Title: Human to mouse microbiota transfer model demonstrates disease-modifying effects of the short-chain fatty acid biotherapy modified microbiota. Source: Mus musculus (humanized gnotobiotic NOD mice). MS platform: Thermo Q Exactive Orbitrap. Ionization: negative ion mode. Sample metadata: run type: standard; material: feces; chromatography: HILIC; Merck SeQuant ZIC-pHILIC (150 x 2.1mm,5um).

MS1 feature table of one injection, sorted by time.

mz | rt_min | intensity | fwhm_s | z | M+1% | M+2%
100.9779 | 13.34 | 4.8e4 | 11 | - | - | -
187.0977 | 13.34 | 3.8e4 | 8 | - | - | -
194.0822 | 13.35 | 3.0e4 | 21 | - | - | -
127.8973 | 13.37 | 8.3e4 | 187 | - | - | -
91.0400 | 13.37 | 3.5e4 | 50 | - | - | -
858.6976 | 13.38 | 4.5e4 | 12 | - | - | -
738.7595 | 13.38 | 4.0e4 | 12 | - | - | -
668.7722 | 13.38 | 4.0e4 | 7 | - | - | -
256.9668 | 13.38 | 3.6e4 | 13 | - | - | -
702.7879 | 13.38 | 3.5e4 | 5 | - | - | -
600.7622 | 13.38 | 3.2e4 | 18 | - | - | -
902.6829 | 13.38 | 3.2e4 | 10 | - | - | -
293.0779 | 13.41 | 1.3e5 | 13 | - | - | -
100.9937 | 13.41 | 5.5e4 | 40 | - | - | -
348.8877 | 13.41 | 4.5e4 | 24 | - | - | -
534.8233 | 13.41 | 4.4e4 | 18 | - | - | -
620.7823 | 13.41 | 3.0e4 | 14 | - | - | -
521.8115 | 13.41 | 3.0e4 | 13 | - | - | -
838.7072 | 13.43 | 3.3e4 | 16 | - | - | -
100.9966 | 13.45 | 6.0e4 | 9 | - | - | -
453.8504 | 13.45 | 3.3e4 | 9 | - | - | -
103.0036 | 13.45 | 3.2e4 | 10 | - | - | -
679.7608 | 13.48 | 5.3e4 | 51 | - | - | -
618.8019 | 13.48 | 3.8e4 | 10 | - | - | -
100.9786 | 13.49 | 5.5e4 | 18 | - | - | -
634.7643 | 13.49 | 3.5e4 | 11 | - | - | -
735.7503 | 13.51 | 5.3e4 | 22 | - | - | -
754.7292 | 13.51 | 3.6e4 | 16 | - | - | -
373.8577 | 13.51 | 3.1e4 | 20 | - | - | -
100.9984 | 13.52 | 3.6e4 | 5 | - | - | -
785.7224 | 13.54 | 3.3e4 | 9 | - | - | -
120.0123 | 13.56 | 6.3e4 | 28 | - | - | -
318.0763 | 13.56 | 4.9e4 | 18 | - | - | -
414.4078 | 13.56 | 4.4e4 | 11 | - | - | -
105.9359 | 13.56 | 3.3e4 | 74 | - | - | -
116.0716 | 13.57 | 4.6e4 | 19 | - | - | -
245.9875 | 13.57 | 4.2e4 | 28 | - | - | -
361.4259 | 13.57 | 3.9e4 | 6 | - | - | -
668.7705 | 13.57 | 3.8e4 | 5 | - | - | -
723.7339 | 13.57 | 3.2e4 | 8 | - | - | -
467.3895 | 13.57 | 3.1e4 | 9 | - | - | -
182.0435 | 13.59 | 1.6e5 | 12 | - | - | -
115.0763 | 13.59 | 1.4e5 | 17 | - | - | -
142.0508 | 13.59 | 9.3e4 | 16 | - | - | -
181.0481 | 13.59 | 8.7e4 | 13 | - | - | -
159.0610 | 13.59 | 5.8e4 | 9 | - | - | -
328.0004 | 13.59 | 4.2e4 | 11 | - | - | -
393.9713 | 13.59 | 3.6e4 | 11 | - | - | -
96.9882 | 13.60 | 6.1e4 | 42 | - | - | -
288.0076 | 13.60 | 5.9e4 | 11 | - | - | -
447.3937 | 13.60 | 3.8e4 | 10 | - | - | -
498.9397 | 13.60 | 3.6e4 | 12 | - | - | -
394.4113 | 13.60 | 3.0e4 | 12 | - | - | -
397.4194 | 13.60 | 3.0e4 | 10 | - | - | -
746.7424 | 13.62 | 4.4e4 | 4 | - | - | -
499.9360 | 13.62 | 4.3e4 | 12 | - | - | -
287.0123 | 13.62 | 3.0e4 | 14 | - | - | -
222.0359 | 13.64 | 5.3e4 | 14 | - | - | -
825.7302 | 13.64 | 4.4e4 | 9 | - | - | -
450.4015 | 13.64 | 3.2e4 | 11 | - | - | -
340.9313 | 13.65 | 3.0e4 | 8 | - | - | -
161.0455 | 13.67 | 6.1e4 | 19 | - | - | -
858.6942 | 13.67 | 3.7e4 | 10 | - | - | -
668.7654 | 13.67 | 3.7e4 | 9 | - | - | -
143.0349 | 13.68 | 9.8e4 | 15 | - | - | -
433.9640 | 13.68 | 4.0e4 | 11 | - | - | -
146.0247 | 13.68 | 3.2e4 | 47 | - | - | -
100.9785 | 13.70 | 4.9e4 | 22 | - | - | -
217.0842 | 13.71 | 3.4e4 | 19 | - | - | -
715.7477 | 13.73 | 3.5e4 | 11 | - | - | -
324.9905 | 13.73 | 3.1e4 | 4 | - | - | -
303.0090 | 13.75 | 1.2e5 | 15 | - | - | -
103.9989 | 13.78 | 1.5e5 | 514 | - | - | -
453.8278 | 13.78 | 4.2e4 | 9 | - | - | -
430.9544 | 13.78 | 3.1e4 | 11 | - | - | -
363.8601 | 13.82 | 3.2e4 | 42 | - | - | -
735.7487 | 13.84 | 3.8e4 | 23 | - | - | -
365.8736 | 13.86 | 4.5e4 | 75 | - | - | -
752.7312 | 13.86 | 3.4e4 | 7 | - | - | -
512.8208 | 13.87 | 3.9e4 | 18 | - | - | -
796.7185 | 13.87 | 3.4e4 | 37 | - | - | -
768.7280 | 13.89 | 4.0e4 | 8 | - | - | -
320.9017 | 13.89 | 3.5e4 | 42 | - | - | -
729.7348 | 13.89 | 3.2e4 | 11 | - | - | -
241.2173 | 13.89 | 3.0e4 | 34 | - | - | -
743.7367 | 13.90 | 3.8e4 | 15 | - | - | -
774.7315 | 13.90 | 3.3e4 | 22 | - | - | -
319.8786 | 13.92 | 5.1e4 | 72 | - | - | -
858.6997 | 13.94 | 4.0e4 | 30 | - | - | -
250.9938 | 13.95 | 4.1e4 | 16 | - | - | -
178.0370 | 13.97 | 1.5e5 | 16 | - | - | -
668.7663 | 13.97 | 4.7e4 | 28 | - | - | -
178.9986 | 13.97 | 3.6e4 | 138 | - | - | -
474.8365 | 13.97 | 3.1e4 | 43 | - | - | -
250.1446 | 13.97 | 3.0e4 | 44 | - | - | -
398.8613 | 13.98 | 3.9e4 | 34 | - | - | -
534.8215 | 13.98 | 3.4e4 | 38 | - | - | -
100.9789 | 14.00 | 4.4e4 | 28 | - | - | -
239.9295 | 14.00 | 4.3e4 | 88 | - | - | -
668.7730 | 14.00 | 4.1e4 | 8 | - | - | -
